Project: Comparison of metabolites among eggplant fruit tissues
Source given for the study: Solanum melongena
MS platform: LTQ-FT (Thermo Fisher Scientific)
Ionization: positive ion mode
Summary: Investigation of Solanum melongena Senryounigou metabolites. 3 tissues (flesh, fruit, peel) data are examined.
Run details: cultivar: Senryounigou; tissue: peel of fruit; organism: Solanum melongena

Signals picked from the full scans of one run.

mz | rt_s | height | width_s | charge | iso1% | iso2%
524.382 | 1690 | 2.5e3 | 29 | - | - | -
561.354 | 1690 | 2.3e3 | 15 | - | - | -
1119.779 | 1690 | 2.0e3 | 66 | - | - | -
810.851 | 1690 | 1.4e3 | 150 | - | - | -
1118.641 | 1693 | 2.1e3 | 140 | - | - | -
376.019 | 1693 | 1.9e3 | 19 | - | - | -
524.363 | 1693 | 1.6e3 | 31 | - | - | -
1123.772 | 1693 | 1.3e3 | 22 | - | - | -
1141.711 | 1693 | 9.4e2 | 15 | - | - | -
1141.614 | 1693 | 8.9e2 | 27 | - | - | -
483.328 | 1695 | 2.1e3 | 66 | - | - | -
665.288 | 1695 | 1.5e3 | 20 | - | - | -
610.309 | 1695 | 8.5e2 | 49 | - | - | -
496.380 | 1695 | 6.9e2 | 17 | - | - | -
1118.853 | 1697 | 1.5e3 | 77 | - | - | -
665.333 | 1697 | 1.2e3 | 12 | - | - | -
665.348 | 1697 | 1.1e3 | 45 | - | - | -
1147.758 | 1697 | 1.1e3 | 42 | - | - | -
117.589 | 1697 | 6.8e2 | 36 | - | - | -
665.302 | 1700 | 1.2e3 | 15 | - | - | -
235.171 | 1700 | 8.7e2 | 19 | - | - | -
266.232 | 1702 | 2.2e3 | 22 | - | - | -
1123.704 | 1702 | 2.1e3 | 36 | - | - | -
637.323 | 1702 | 2.1e3 | 12 | - | - | -
188.018 | 1702 | 9.9e2 | 34 | - | - | -
811.462 | 1702 | 9.3e2 | 22 | - | - | -
376.019 | 1704 | 1.8e3 | 12 | - | - | -
380.022 | 1704 | 1.3e3 | 47 | - | - | -
784.475 | 1707 | 3.7e3 | 24 | 1 | 57 | -
609.320 | 1707 | 7.0e2 | 42 | - | - | -
810.394 | 1709 | 1.8e3 | 19 | - | - | -
304.641 | 1709 | 1.4e3 | 146 | - | - | -
482.308 | 1709 | 1.4e3 | 88 | - | - | -
625.250 | 1709 | 6.4e2 | 26 | - | - | -
1123.549 | 1712 | 6.9e2 | 35 | - | - | -
469.354 | 1714 | 3.3e3 | 119 | - | - | -
378.016 | 1714 | 2.1e3 | 37 | - | - | -
551.853 | 1714 | 1.2e3 | 48 | - | - | -
1123.512 | 1714 | 8.5e2 | 22 | - | - | -
1119.602 | 1714 | 6.7e2 | 30 | - | - | -
525.386 | 1716 | 5.5e2 | 17 | - | - | -
376.019 | 1719 | 2.4e3 | 30 | - | - | -
524.363 | 1719 | 1.8e3 | 14 | - | - | -
565.228 | 1719 | 1.5e3 | 24 | - | - | -
610.249 | 1719 | 1.0e3 | 17 | - | - | -
1140.568 | 1719 | 8.4e2 | 18 | - | - | -
810.482 | 1719 | 8.1e2 | 33 | - | - | -
1124.556 | 1719 | 7.6e2 | 64 | - | - | -
625.291 | 1719 | 6.0e2 | 20 | - | - | -
575.370 | 1721 | 1.2e3 | 33 | - | - | -
382.029 | 1721 | 1.1e3 | 27 | - | - | -
1118.596 | 1721 | 9.7e2 | 12 | - | - | -
1120.824 | 1721 | 9.5e2 | 17 | - | - | -
377.032 | 1721 | 6.0e2 | 37 | - | - | -
1101.822 | 1724 | 1.1e3 | 61 | - | - | -
1123.731 | 1724 | 9.3e2 | 57 | 1 | 91 | -
378.059 | 1724 | 6.0e2 | 18 | - | - | -
1124.708 | 1726 | 1.5e3 | 54 | - | - | -
482.292 | 1726 | 7.0e2 | 38 | - | - | -
524.391 | 1729 | 2.7e3 | 94 | - | - | -
266.234 | 1729 | 1.2e3 | 13 | - | - | -
1123.594 | 1729 | 1.1e3 | 147 | 1 | 80 | -
524.363 | 1732 | 2.1e3 | 44 | - | - | -
1102.619 | 1732 | 1.3e3 | 146 | - | - | -
663.302 | 1732 | 1.3e3 | 41 | - | - | -
188.018 | 1732 | 8.1e2 | 44 | - | - | -
1119.556 | 1732 | 5.1e2 | 20 | - | - | -
568.325 | 1734 | 2.4e3 | 26 | - | - | -
1146.757 | 1734 | 1.8e3 | 52 | - | - | -
1118.855 | 1734 | 1.3e3 | 73 | - | - | -
680.328 | 1734 | 1.2e3 | 50 | - | - | -
378.050 | 1734 | 1.2e3 | 184 | - | - | -
524.333 | 1734 | 9.1e2 | 51 | - | - | -
559.353 | 1734 | 8.4e2 | 44 | 2 | 76 | -
524.353 | 1739 | 2.1e3 | 96 | - | - | -
714.571 | 1739 | 9.8e2 | 25 | - | - | -
565.229 | 1739 | 9.2e2 | 18 | - | - | -
262.182 | 1739 | 8.9e2 | 30 | - | - | -
811.393 | 1739 | 7.4e2 | 18 | - | - | -
117.589 | 1739 | 6.7e2 | 31 | - | - | -
266.234 | 1742 | 1.3e3 | 18 | - | - | -
573.354 | 1742 | 8.8e2 | 48 | - | - | -
525.386 | 1744 | 5.6e2 | 18 | - | - | -
376.059 | 1744 | 5.4e2 | 44 | - | - | -
810.307 | 1744 | 5.2e2 | 36 | - | - | -
810.829 | 1747 | 1.3e3 | 74 | - | - | -
1139.567 | 1747 | 1.1e3 | 81 | - | - | -
1134.747 | 1747 | 9.9e2 | 18 | - | - | -
262.185 | 1747 | 7.0e2 | 42 | - | - | -
677.317 | 1750 | 3.2e3 | 18 | - | - | -
694.343 | 1750 | 3.2e3 | 18 | 1 | 48 | -
508.268 | 1750 | 2.1e3 | 10 | - | - | -
266.232 | 1750 | 2.0e3 | 49 | - | - | -
794.459 | 1750 | 1.3e3 | 26 | - | - | -
1118.895 | 1750 | 6.9e2 | 21 | - | - | -
378.041 | 1752 | 2.9e3 | 153 | - | - | -
1123.703 | 1752 | 2.2e3 | 16 | - | - | -
378.016 | 1752 | 2.2e3 | 63 | - | - | -
469.346 | 1752 | 7.3e2 | 16 | - | - | -
524.401 | 1752 | 7.3e2 | 42 | - | - | -
745.503 | 1755 | 6.2e2 | 21 | - | - | -
524.343 | 1755 | 6.1e2 | 16 | - | - | -
391.273 | 1755 | 5.9e2 | 21 | - | - | -
540.947 | 1757 | 3.3e3 | 86 | - | - | -
391.285 | 1757 | 2.4e3 | 49 | - | - | -
610.310 | 1757 | 1.1e3 | 13 | - | - | -
525.375 | 1760 | 2.6e3 | 57 | - | - | -
810.394 | 1760 | 1.8e3 | 93 | - | - | -
551.854 | 1760 | 1.8e3 | 83 | - | - | -
716.559 | 1760 | 1.4e3 | 63 | - | - | -
610.247 | 1760 | 8.0e2 | 39 | - | - | -
1102.581 | 1763 | 1.0e3 | 76 | - | - | -
405.449 | 1763 | 8.0e2 | 52 | - | - | -
376.019 | 1765 | 1.9e3 | 29 | - | - | -
189.015 | 1765 | 1.1e3 | 47 | - | - | -
1124.601 | 1765 | 5.5e2 | 21 | - | - | -
378.050 | 1768 | 7.8e2 | 18 | - | - | -
612.208 | 1768 | 7.3e2 | 29 | - | - | -
266.228 | 1768 | 5.9e2 | 23 | - | - | -
224.186 | 1770 | 1.1e3 | 18 | - | - | -
377.044 | 1770 | 9.2e2 | 44 | - | - | -
559.353 | 1770 | 7.6e2 | 60 | - | - | -
1119.694 | 1773 | 2.5e3 | 18 | - | - | -
1118.598 | 1773 | 9.5e2 | 73 | 1 | 83 | -
577.374 | 1775 | 3.7e3 | 13 | - | - | -
405.197 | 1775 | 1.1e3 | 157 | - | - | -
810.483 | 1775 | 7.7e2 | 36 | - | - | -
377.032 | 1775 | 7.5e2 | 26 | - | - | -
379.049 | 1775 | 6.7e2 | 23 | - | - | -
378.007 | 1775 | 6.5e2 | 23 | - | - | -
559.362 | 1775 | 4.8e2 | 18 | - | - | -
1132.787 | 1778 | 1.1e3 | 31 | - | - | -
198.185 | 1778 | 1.1e3 | 94 | - | - | -
382.029 | 1778 | 1.0e3 | 65 | - | - | -
236.179 | 1778 | 6.3e2 | 70 | - | - | -
811.352 | 1778 | 5.5e2 | 26 | - | - | -
391.284 | 1781 | 2.3e3 | 53 | - | - | -
1118.640 | 1781 | 1.9e3 | 180 | - | - | -
1124.514 | 1781 | 5.9e2 | 52 | - | - | -
482.308 | 1781 | 5.1e2 | 16 | - | - | -
541.282 | 1783 | 2.0e3 | 68 | - | - | -
376.019 | 1783 | 1.9e3 | 37 | - | - | -
811.464 | 1783 | 1.2e3 | 91 | - | - | -
379.044 | 1783 | 8.6e2 | 34 | - | - | -
610.311 | 1783 | 7.8e2 | 34 | - | - | -
647.308 | 1786 | 1.2e3 | 32 | - | - | -
678.320 | 1786 | 1.1e3 | 21 | - | - | -
524.382 | 1789 | 2.1e3 | 56 | 1 | 47 | -
694.343 | 1789 | 1.9e3 | 31 | - | - | -
524.353 | 1789 | 1.2e3 | 32 | - | - | -
810.440 | 1791 | 2.6e3 | 601 | - | - | -
469.360 | 1791 | 1.2e3 | 21 | - | - | -
117.589 | 1791 | 8.7e2 | 34 | - | - | -
1120.818 | 1791 | 8.2e2 | 26 | - | - | -
810.460 | 1794 | 2.0e3 | 345 | - | - | -
610.233 | 1794 | 1.0e3 | 50 | - | - | -
235.170 | 1794 | 6.2e2 | 32 | - | - | -
380.038 | 1797 | 1.6e3 | 514 | - | - | -
1110.110 | 1797 | 1.4e3 | 21 | - | - | -
1119.556 | 1797 | 6.8e2 | 87 | - | - | -
379.039 | 1799 | 3.5e3 | 55 | - | - | -
1109.858 | 1799 | 2.0e3 | 24 | - | - | -
550.314 | 1802 | 4.0e3 | 13 | 1 | 45 | -
1123.554 | 1802 | 8.8e2 | 58 | - | - | -
665.281 | 1802 | 7.6e2 | 18 | - | - | -
550.295 | 1802 | 7.4e2 | 10 | - | - | -
540.593 | 1802 | 6.4e2 | 34 | - | - | -
575.369 | 1804 | 1.7e3 | 21 | - | - | -
1119.642 | 1804 | 1.3e3 | 172 | - | - | -
696.391 | 1804 | 9.6e2 | 34 | - | - | -
378.016 | 1807 | 2.1e3 | 27 | - | - | -
1109.607 | 1807 | 2.0e3 | 29 | - | - | -
679.271 | 1807 | 1.5e3 | 19 | - | - | -
679.351 | 1807 | 1.3e3 | 24 | 1 | 64 | -
665.318 | 1810 | 3.6e3 | 37 | 1 | 56 | -
679.301 | 1810 | 2.7e3 | 19 | 1 | 39 | -
696.326 | 1810 | 1.5e3 | 24 | - | - | -
682.344 | 1810 | 1.3e3 | 40 | - | - | -
1104.711 | 1810 | 1.2e3 | 51 | - | - | -
810.894 | 1810 | 1.1e3 | 95 | - | - | -
188.018 | 1810 | 8.7e2 | 40 | - | - | -
380.013 | 1812 | 6.8e2 | 24 | - | - | -
376.032 | 1815 | 1.5e3 | 93 | - | - | -
224.186 | 1815 | 9.5e2 | 13 | - | - | -
1124.598 | 1815 | 7.6e2 | 29 | - | - | -
798.491 | 1818 | 2.3e3 | 50 | - | - | -
1124.735 | 1818 | 1.1e3 | 61 | - | - | -
405.207 | 1818 | 8.3e2 | 40 | - | - | -
198.186 | 1818 | 6.6e2 | 34 | - | - | -
377.030 | 1818 | 5.7e2 | 32 | - | - | -
391.284 | 1820 | 2.3e3 | 40 | - | - | -
811.328 | 1820 | 1.2e3 | 16 | - | - | -
235.168 | 1820 | 1.1e3 | 19 | - | - | -
379.030 | 1820 | 7.1e2 | 84 | - | - | -
189.015 | 1820 | 5.2e2 | 29 | - | - | -
551.855 | 1823 | 2.1e3 | 53 | - | - | -
391.274 | 1826 | 6.1e2 | 26 | - | - | -
745.505 | 1828 | 1.3e3 | 19 | - | - | -
469.339 | 1828 | 6.8e2 | 51 | - | - | -
609.229 | 1831 | 1.7e3 | 148 | - | - | -
